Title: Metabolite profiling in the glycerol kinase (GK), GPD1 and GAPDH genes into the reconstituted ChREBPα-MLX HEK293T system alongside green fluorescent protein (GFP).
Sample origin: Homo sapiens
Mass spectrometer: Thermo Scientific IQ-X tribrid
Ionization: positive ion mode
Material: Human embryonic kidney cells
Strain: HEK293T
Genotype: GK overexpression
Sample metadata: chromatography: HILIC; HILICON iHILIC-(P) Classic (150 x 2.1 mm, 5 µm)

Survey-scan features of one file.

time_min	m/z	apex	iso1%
4.70	240.124	5.2e4	-
4.70	400.245	4.5e4	-
4.70	310.202	4.3e4	-
4.70	239.129	3.8e4	-
4.72	158.154	7.8e4	-
4.72	228.110	7.7e4	-
4.72	129.066	7.1e4	-
4.72	267.109	7.0e4	-
4.72	210.113	6.9e4	-
4.72	82.053	4.9e4	-
4.72	74.060	3.8e4	-
4.75	466.198	6.1e5	20
4.75	219.171	2.6e5	-
4.75	266.055	1.2e5	-
4.75	113.048	1.1e5	-
4.75	131.118	9.1e4	-
4.75	194.154	7.7e4	-
4.75	341.158	6.0e4	-
4.75	128.082	5.2e4	-
4.75	253.155	4.3e4	-
4.77	123.055	4.5e5	-
4.77	103.087	3.9e5	-
4.77	85.076	3.6e5	-
4.77	172.097	1.6e5	-
4.77	112.052	1.5e5	-
4.77	111.055	1.3e5	-
4.77	126.103	7.0e4	-
4.77	122.071	5.9e4	-
4.77	413.142	4.8e4	-
4.77	140.082	4.0e4	-
4.77	128.118	3.8e4	-
4.80	326.147	3.3e5	16
4.80	151.144	1.4e5	-
4.80	148.061	1.0e5	-
4.82	201.124	5.2e5	8
4.82	207.124	9.1e4	-
4.82	228.086	7.2e4	-
4.82	231.171	6.4e4	-
4.82	285.120	6.0e4	-
4.82	192.033	5.3e4	-
4.82	127.087	5.3e4	-
4.82	188.176	5.1e4	-
4.82	292.103	4.2e4	-
4.85	241.080	6.1e5	-
4.85	152.071	5.7e5	7
4.85	191.085	3.9e5	12
4.85	280.140	3.5e5	14
4.85	102.128	2.7e5	-
4.85	168.066	2.1e5	-
4.85	342.170	1.6e5	16
4.85	88.112	1.4e5	-
4.85	216.098	1.3e5	-
4.85	250.082	1.0e5	-
4.85	150.055	1.0e5	-
4.85	310.177	6.0e4	-
4.85	195.123	5.7e4	-
4.85	237.124	5.2e4	-
4.85	151.097	4.7e4	-
4.85	157.134	4.4e4	-
4.85	162.022	4.4e4	-
4.85	322.162	4.1e4	-
4.88	123.055	5.3e5	-
4.88	180.102	3.7e5	-
4.88	139.050	2.4e5	-
4.88	186.113	2.3e5	-
4.88	174.113	2.3e5	-
4.88	258.109	2.0e5	12
4.88	160.097	1.9e5	-
4.88	176.038	1.5e5	-
4.88	126.066	1.2e5	-
4.88	102.091	9.7e4	-
4.88	199.091	9.2e4	-
4.88	242.158	8.5e4	-
4.88	212.165	8.2e4	-
4.88	202.180	7.7e4	-
4.88	262.129	7.6e4	-
4.88	165.114	6.6e4	-
4.88	340.133	5.6e4	-
4.88	306.077	5.3e4	-
4.88	147.113	5.2e4	-
4.88	174.076	5.0e4	-
4.88	284.161	4.6e4	-
4.88	110.071	4.5e4	-
4.88	115.087	4.4e4	-
4.88	87.055	4.3e4	-
4.88	120.102	4.0e4	-
4.88	236.150	3.9e4	-
4.88	196.097	3.9e4	-
4.88	160.043	3.7e4	-
4.90	232.118	3.2e5	11
4.90	129.102	2.5e5	-
4.90	246.124	1.1e5	-
4.90	84.081	1.0e5	-
4.90	198.059	8.6e4	-
4.90	322.107	7.7e4	-
4.90	133.043	7.1e4	-
4.90	234.098	6.0e4	-
4.90	227.114	4.1e4	-
4.93	194.085	3.0e5	-
4.93	213.124	2.2e5	11
4.93	256.097	1.5e5	-
4.93	270.145	7.4e4	-
4.93	222.149	6.0e4	-
4.95	298.115	9.8e4	-
4.95	87.093	8.4e4	-
4.95	221.102	6.2e4	-
4.98	223.165	9.2e4	-
4.98	184.074	8.7e4	-
4.98	177.058	7.2e4	-
4.98	242.083	6.8e4	-
4.98	210.080	6.7e4	-
4.98	164.092	6.2e4	-
4.98	183.113	5.1e4	-
4.98	761.590	4.0e4	-
5.00	400.175	4.5e5	17
5.00	84.045	2.7e5	-
5.00	87.094	1.7e5	-
5.00	131.703	1.1e5	-
5.00	132.503	1.0e5	-
5.00	978.320	8.4e4	-
5.00	193.155	7.6e4	-
5.00	234.077	6.9e4	-
5.00	350.193	6.6e4	-
5.00	299.044	5.8e4	-
5.00	514.313	4.7e4	-
5.03	132.097	6.6e5	-
5.03	307.044	1.2e5	-
5.03	269.088	1.1e5	-
5.03	356.186	6.9e4	-
5.03	131.053	6.9e4	-
5.03	86.103	5.1e4	-
5.05	132.110	3.4e5	-
5.05	456.416	1.0e5	-
5.05	132.091	9.7e4	-
5.05	118.100	8.9e4	-
5.05	379.244	4.5e4	-
5.08	137.046	4.3e5	-
5.08	156.042	3.8e5	-
5.08	209.092	3.3e5	-
5.08	257.147	2.9e5	-
5.08	273.121	2.3e5	-
5.08	243.171	1.9e5	-
5.08	176.140	1.6e5	-
5.08	117.749	1.1e5	-
5.08	118.425	1.1e5	-
5.08	236.163	1.1e5	-
5.10	140.068	1.1e5	-
5.13	192.066	7.4e4	-
5.15	118.093	4.1e5	-
5.15	204.105	2.2e5	-
5.15	118.094	1.5e5	-
5.15	288.192	1.5e5	-
5.15	204.147	1.4e5	-
5.15	204.163	7.2e4	-
5.18	130.086	6.2e5	-
5.18	303.192	3.1e5	-
5.18	144.102	3.1e5	-
5.18	203.357	1.4e5	-
5.18	204.894	1.3e5	-
5.18	100.112	1.2e5	-
5.18	102.092	1.1e5	-
5.18	118.072	6.3e4	-
5.21	198.088	2.7e5	-
5.21	204.144	2.0e5	-
5.23	358.163	1.2e5	-
5.26	306.060	1.3e5	-
5.28	80.050	1.2e5	-
5.28	210.080	6.8e4	-
5.28	115.075	6.4e4	-
5.28	132.503	6.1e4	-
5.28	100.051	4.4e4	-
5.31	133.099	5.3e5	8
5.31	86.100	4.6e5	14
5.31	132.095	4.3e5	-
5.31	268.104	3.5e5	-
5.31	87.094	2.0e5	-
5.31	86.102	8.7e4	-
5.31	170.081	7.6e4	-
5.31	131.703	7.2e4	-
5.31	70.073	5.1e4	-
5.31	274.140	4.1e4	-
5.33	86.093	1.9e5	-
5.33	352.093	7.6e4	-
5.33	79.042	5.4e4	-
5.33	236.125	4.3e4	-
5.33	132.087	4.3e4	-
5.33	117.102	4.0e4	-
5.36	114.091	1.4e5	-
5.36	295.130	1.2e5	-
5.36	353.192	1.1e5	-
5.36	142.069	7.6e4	-
5.38	166.053	5.4e5	5
5.38	150.066	5.1e5	-
5.38	300.121	4.0e5	-
5.38	150.064	4.0e5	-
5.38	222.098	3.7e5	-
5.38	87.026	1.7e5	-
5.38	161.092	1.5e5	-
5.38	194.118	1.4e5	-
5.38	601.335	1.2e5	-
